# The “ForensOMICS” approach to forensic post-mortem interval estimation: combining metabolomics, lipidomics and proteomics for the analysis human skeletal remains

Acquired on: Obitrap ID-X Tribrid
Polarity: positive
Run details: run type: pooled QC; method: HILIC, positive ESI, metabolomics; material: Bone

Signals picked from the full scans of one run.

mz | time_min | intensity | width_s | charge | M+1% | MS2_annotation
537.675 | 2.89 | 1.6e6 | 4 | 3 | 81 |
797.495 | 2.89 | 1.4e6 | 4 | 2 | 84 |
286.237 | 2.89 | 6.7e5 | 5 | 1 | 18 | C16H32NO3+
552.350 | 2.91 | 1.6e6 | 6 | 3 | 73 |
253.079 | 2.91 | 1.4e6 | 4 | 1 | 8 |
567.360 | 2.91 | 1.3e6 | 5 | 3 | 57 |
231.097 | 2.91 | 1.2e6 | 4 | 1 | 8 | C9H15N2O5+
819.509 | 2.91 | 1.1e6 | 5 | 2 | 79 |
842.023 | 2.91 | 8.9e5 | 5 | 1 | 18 |
798.499 | 2.91 | 5.4e5 | 4 | 1 | 10 |
567.025 | 2.95 | 2.0e6 | 5 | 1 | 16 |
581.701 | 2.95 | 1.9e6 | 4 | 3 | 77 |
596.376 | 2.95 | 1.4e6 | 5 | 3 | 108 |
841.521 | 2.95 | 1.4e6 | 5 | 1 | 37 |
611.052 | 2.95 | 1.2e6 | 4 | 3 | 101 |
863.534 | 2.95 | 1.1e6 | 4 | 2 | 94 |
625.727 | 2.95 | 8.3e5 | 5 | 3 | 107 |
527.401 | 2.95 | 7.6e5 | 2 | - | - |
220.117 | 2.95 | 7.4e5 | 4 | 1 | 13 | pantothenic acid, C9H17NO5 [M+H]+
885.548 | 2.95 | 7.3e5 | 3 | 2 | 96 |
476.305 | 2.95 | 7.2e5 | 8 | - | - |
571.929 | 2.95 | 7.0e5 | 2 | 2 | 43 |
173.459 | 2.95 | 7.0e5 | 4 | - | - |
155.081 | 2.95 | 6.1e5 | 3 | - | - |
667.979 | 2.95 | 5.4e5 | 2 | 2 | 48 |
124.039 | 2.95 | 4.7e5 | 4 | - | - | C6H6NO2+
907.561 | 2.95 | 4.5e5 | 4 | 2 | 82 |
682.495 | 2.95 | 4.4e5 | 2 | - | - |
640.402 | 2.98 | 4.2e5 | 6 | 3 | 112 |
244.226 | 2.99 | 5.9e5 | 4 | 1 | 16 | C14H30NO2+
267.131 | 2.99 | 4.9e5 | 3 | - | - |
145.097 | 3.03 | 6.5e6 | 5 | 1 | 7 |
127.086 | 3.03 | 9.5e5 | 5 | 1 | 6 |
103.086 | 3.03 | 7.2e5 | 5 | 1 | 6 |
325.186 | 3.10 | 5.9e5 | 3 | 1 | 11 | C15H25N4O4+
154.097 | 3.10 | 4.9e5 | 3 | - | - | C7H12N3O+
243.133 | 3.11 | 3.5e6 | 5 | 1 | 13 |
485.259 | 3.11 | 2.4e6 | 3 | 1 | 24 |
507.241 | 3.11 | 1.2e6 | 3 | 1 | 23 |
490.284 | 3.11 | 9.0e5 | 5 | 1 | 20 |
211.107 | 3.11 | 8.7e5 | 3 | 1 | 9 |
534.310 | 3.11 | 8.6e5 | 4 | 1 | 29 |
328.247 | 3.11 | 8.3e5 | 6 | 1 | 15 | C18H34NO4+
578.336 | 3.11 | 5.9e5 | 3 | 1 | 29 |
622.362 | 3.11 | 4.6e5 | 3 | 1 | 36 |
300.154 | 3.11 | 4.5e5 | 3 | - | - | C13H22N3O5+
127.122 | 3.11 | 4.4e5 | 3 | - | - |
159.076 | 3.15 | 3.6e6 | 3 | 1 | 7 | C6H11N2O3+
330.263 | 3.16 | 1.2e6 | 6 | 1 | 18 | C18H36NO4+
446.259 | 3.16 | 8.5e5 | 4 | 1 | 20 |
402.233 | 3.18 | 6.7e5 | 6 | 1 | 19 |
358.207 | 3.22 | 7.6e5 | 5 | 1 | 14 |
178.133 | 3.25 | 2.4e6 | 5 | 1 | 12 | C10H16N3+
126.054 | 3.27 | 8.5e5 | 10 | 1 | 9 | C6H8NO2+
169.097 | 3.27 | 7.2e5 | 5 | 1 | 11 | C8H13N2O2+
236.100 | 3.28 | 2.3e6 | 4 | 1 | 9 |
197.091 | 3.28 | 1.4e6 | 5 | 1 | 8 | C9H13N2O3+
214.118 | 3.28 | 8.6e5 | 5 | 1 | 10 | C9H16N3O3+
188.128 | 3.33 | 1.7e6 | 5 | 1 | 10 |
275.109 | 3.33 | 5.7e5 | 5 | 1 | 8 |
343.295 | 3.34 | 8.2e5 | 5 | 1 | 19 | Lauramidopropyl betaine, C19H39N2O3 [M]+
703.505 | 3.37 | 1.1e6 | 7 | - | - |
726.020 | 3.37 | 7.1e5 | 20 | - | - |
476.305 | 3.37 | 4.8e5 | 11 | - | - |
791.557 | 3.37 | 4.8e5 | 14 | 2 | 105 |
535.399 | 3.37 | 4.2e5 | 14 | - | - |
571.427 | 3.42 | 6.9e5 | 27 | - | - |
748.033 | 3.42 | 5.5e5 | 11 | 1 | 23 |
637.466 | 3.43 | 1.1e6 | 11 | 1 | 29 |
659.479 | 3.43 | 1.1e6 | 12 | 1 | 31 |
681.994 | 3.43 | 8.0e5 | 19 | 2 | 50 |
549.414 | 3.43 | 7.5e5 | 11 | 2 | 56 |
667.477 | 3.43 | 6.3e5 | 14 | - | - |
601.438 | 3.43 | 5.7e5 | 10 | - | - |
432.279 | 3.43 | 5.7e5 | 15 | - | - |
711.503 | 3.43 | 5.6e5 | 3 | 2 | 70 |
689.490 | 3.43 | 5.5e5 | 12 | 2 | 76 |
770.046 | 3.43 | 5.4e5 | 9 | 2 | 51 |
623.451 | 3.43 | 5.2e5 | 17 | 2 | 81 |
388.254 | 3.43 | 4.5e5 | 24 | - | - |
139.050 | 3.48 | 4.7e6 | 5 | 1 | 6 | Urocanic acid, C6H6N2O2 [M+H]+
265.117 | 3.48 | 6.6e5 | 5 | 1 | 14 | Phenylacetylglutamine, C13H16N2O4 [M+H]+
283.212 | 3.51 | 4.4e5 | 6 | 1 | 14 |
126.054 | 3.53 | 5.3e5 | 9 | - | - | C6H8NO2+
116.107 | 3.58 | 4.4e6 | 5 | 1 | 6 | C6H14NO+
246.169 | 3.61 | 1.1e6 | 6 | 1 | 13 |
174.123 | 3.61 | 5.7e5 | 5 | 1 | 7 | C7H16N3O2+
116.070 | 3.71 | 7.1e5 | 4 | 1 | 5 | C5H10NO2+
126.055 | 3.71 | 5.1e5 | 6 | - | - | C6H8NO2+
174.123 | 3.75 | 3.8e6 | 5 | 1 | 8 | C7H16N3O2+
184.107 | 3.82 | 5.2e5 | 5 | 1 | 11 | C8H14N3O2+
293.243 | 3.84 | 1.2e6 | 5 | 1 | 15 | Edetol, C14H32N2O4 [M+H]+
126.054 | 3.89 | 5.3e5 | 18 | - | - | C6H8NO2+
222.084 | 3.94 | 8.7e5 | 4 | 1 | 9 |
421.169 | 3.94 | 6.2e5 | 5 | 1 | 16 |
399.187 | 3.94 | 4.4e5 | 4 | 1 | 15 |
346.258 | 3.95 | 9.4e5 | 9 | 1 | 24 |
392.190 | 3.95 | 4.6e5 | 8 | 1 | 14 |
144.080 | 3.96 | 5.0e5 | 4 | 1 | 10 | C10H10N+
327.165 | 3.96 | 4.6e5 | 4 | 1 | 15 |
103.105 | 4.02 | 5.5e5 | 4 | - | - |
102.102 | 4.04 | 8.1e6 | 5 | 1 | 0 | C4H12N3+
524.370 | 4.04 | 5.6e5 | 6 | 1 | 30 | LPC 18:0, C26H54NO7P [M+H]+
103.106 | 4.04 | 4.9e5 | 4 | - | - |
130.086 | 4.05 | 4.1e6 | 5 | 1 | 6 | C6H12NO2+
126.055 | 4.07 | 5.6e5 | 3 | - | - | C6H8NO2+
203.138 | 4.08 | 4.7e5 | 7 | - | - | C9H19N2O3+
101.059 | 4.08 | 4.5e5 | 2 | 1 | 13 | C5H9O2+
160.108 | 4.11 | 7.5e7 | 6 | 1 | 6 | C6H14N3O2+
101.059 | 4.11 | 9.1e5 | 3 | 1 | 6 | C5H9O2+
161.105 | 4.11 | 7.4e5 | 6 | 1 | 5 |
102.102 | 4.12 | 4.8e5 | 3 | - | - | C4H12N3+
126.054 | 4.13 | 4.3e5 | 3 | - | - | C6H8NO2+
232.154 | 4.14 | 1.2e6 | 6 | 1 | 13 | CAR 4:0, C11H21NO4 [M+H]+
270.144 | 4.17 | 5.4e5 | 4 | 1 | 16 | C12H20N3O4+
140.081 | 4.18 | 1.4e6 | 4 | 1 | 6 |
196.069 | 4.26 | 6.3e5 | 9 | 1 | 6 |
126.054 | 4.27 | 5.1e5 | 17 | - | - | C6H8NO2+
496.339 | 4.35 | 1.4e6 | 7 | 1 | 26 | LPC 16:0, C24H50NO7P [M+H]+
459.084 | 4.39 | 9.5e5 | 5 | 1 | 16 |
523.046 | 4.39 | 4.8e5 | 5 | 1 | 21 |
461.082 | 4.42 | 5.5e5 | 5 | 1 | 16 |
296.043 | 4.44 | 8.0e5 | 7 | 1 | 16 |
222.084 | 4.46 | 8.6e5 | 6 | - | - |
126.054 | 4.47 | 5.8e5 | 6 | - | - | C6H8NO2+
127.097 | 4.65 | 8.0e5 | 2 | - | - | C5H11N4+
127.097 | 4.68 | 1.4e6 | 3 | 1 | 6 | C5H11N4+
238.079 | 4.70 | 6.5e5 | 6 | 1 | 10 |
293.121 | 4.77 | 6.6e5 | 6 | 1 | 14 |
254.113 | 4.79 | 4.5e5 | 7 | 1 | 12 | C11H16N3O4+
112.086 | 4.80 | 3.5e6 | 8 | 1 | 5 | C5H10N3+
689.992 | 4.80 | 4.7e5 | 12 | - | - |
136.061 | 4.84 | 1.5e6 | 6 | 1 | 6 | C5H6N5+
128.081 | 4.87 | 1.1e7 | 5 | 1 | 0 | C5H10N3O+
329.181 | 4.87 | 1.2e6 | 5 | 1 | 14 | C14H25N4O5+
158.153 | 4.92 | 7.8e5 | 5 | 1 | 10 |
681.994 | 4.95 | 8.2e5 | 47 | - | - |
791.557 | 4.95 | 4.5e5 | 14 | - | - |
184.063 | 4.96 | 4.9e6 | 6 | 1 | 5 | C5H14NO4S+
206.045 | 4.96 | 5.3e5 | 6 | 1 | 6 |
126.054 | 4.98 | 4.7e5 | 18 | - | - | C6H8NO2+
432.279 | 4.99 | 5.8e5 | 47 | - | - |
593.440 | 5.05 | 9.4e5 | 27 | - | - |
704.007 | 5.05 | 8.5e5 | 9 | - | - |
747.532 | 5.05 | 8.1e5 | 27 | - | - |
623.451 | 5.05 | 6.1e5 | 14 | - | - |
645.464 | 5.05 | 6.1e5 | 59 | - | - |
476.305 | 5.05 | 4.9e5 | 47 | - | - |
535.399 | 5.05 | 4.4e5 | 10 | 2 | 59 |
769.544 | 5.08 | 7.6e5 | 17 | - | - |
126.054 | 5.08 | 4.8e5 | 16 | - | - | C6H8NO2+
667.979 | 5.08 | 4.3e5 | 13 | 2 | 48 |
492.244 | 5.10 | 2.0e6 | 5 | 1 | 26 |
659.480 | 5.10 | 1.2e6 | 28 | - | - |
792.059 | 5.10 | 4.5e5 | 13 | - | - |
777.541 | 5.10 | 4.4e5 | 5 | - | - |
137.045 | 5.11 | 1.7e7 | 6 | 1 | 5 |
159.027 | 5.11 | 2.1e6 | 5 | 1 | 5 |
114.066 | 5.18 | 2.8e7 | 6 | 1 | 5 | C4H8N3O+
227.124 | 5.19 | 1.1e6 | 5 | 1 | 8 | C8H15N6O2+
136.048 | 5.19 | 4.5e5 | 6 | 1 | 13 |
160.133 | 5.27 | 1.3e6 | 6 | 1 | 11 | C8H18NO2+
130.159 | 5.32 | 1.1e6 | 12 | - | - |
126.054 | 5.33 | 4.5e5 | 5 | - | - | C6H8NO2+
104.107 | 5.36 | 4.9e5 | 2 | - | - |
121.064 | 5.37 | 4.5e5 | 2 | - | - | C8H9O+
130.159 | 5.38 | 1.0e6 | 6 | - | - |
104.107 | 5.43 | 4.7e7 | 3 | - | - | C5H14NO [M]+
268.103 | 5.46 | 4.7e5 | 6 | 1 | 11 | C10H14N5O4+
104.107 | 5.48 | 8.5e7 | 6 | 1 | 0 | C5H14NO [M]+
105.110 | 5.48 | 4.8e6 | 6 | 1 | 2 |
711.504 | 5.48 | 7.8e5 | 2 | - | - |
770.047 | 5.48 | 5.5e5 | 2 | - | - |
623.953 | 5.48 | 5.5e5 | 2 | - | - |
733.516 | 5.48 | 4.9e5 | 2 | 2 | 87 |
726.522 | 5.48 | 4.8e5 | 2 | - | - |
126.054 | 5.58 | 4.6e5 | 22 | - | - | C6H8NO2+
156.076 | 5.71 | 4.4e5 | 6 | 1 | 8 | C6H10N3O2+
146.081 | 5.81 | 6.1e5 | 6 | 1 | 7 | C6H12NO3+
681.994 | 5.88 | 6.6e5 | 53 | - | - |
112.086 | 6.04 | 4.2e5 | 3 | - | - |
130.097 | 6.17 | 1.2e7 | 8 | 1 | 0 | C5H12N3O+
112.086 | 6.17 | 2.2e6 | 8 | 1 | 6 |
131.100 | 6.17 | 6.9e5 | 6 | 1 | 7 |
637.466 | 6.20 | 1.2e6 | 51 | 1 | 33 |
130.100 | 6.20 | 4.7e5 | 4 | - | - |
769.545 | 6.21 | 6.2e5 | 53 | - | - |
126.054 | 6.21 | 4.7e5 | 48 | - | - | C6H8NO2+
204.122 | 6.29 | 1.6e6 | 6 | 1 | 10 | Acetylcarnitine, C9H17NO4 [M+H]+
130.097 | 6.29 | 1.2e6 | 4 | - | - | C5H12N3O+
217.129 | 6.29 | 1.1e6 | 6 | 1 | 8 |
520.331 | 6.35 | 4.5e5 | 14 | 1 | 23 |
130.159 | 6.36 | 1.6e6 | 71 | 1 | 10 |
681.492 | 6.36 | 1.0e6 | 16 | - | - |
615.453 | 6.36 | 1.0e6 | 12 | 2 | 57 |
703.505 | 6.36 | 9.9e5 | 52 | 2 | 71 |
725.519 | 6.36 | 9.1e5 | 15 | 2 | 72 |
637.968 | 6.36 | 7.8e5 | 4 | - | - |
659.981 | 6.36 | 7.2e5 | 53 | 2 | 50 |
432.279 | 6.36 | 6.4e5 | 36 | 1 | 19 |
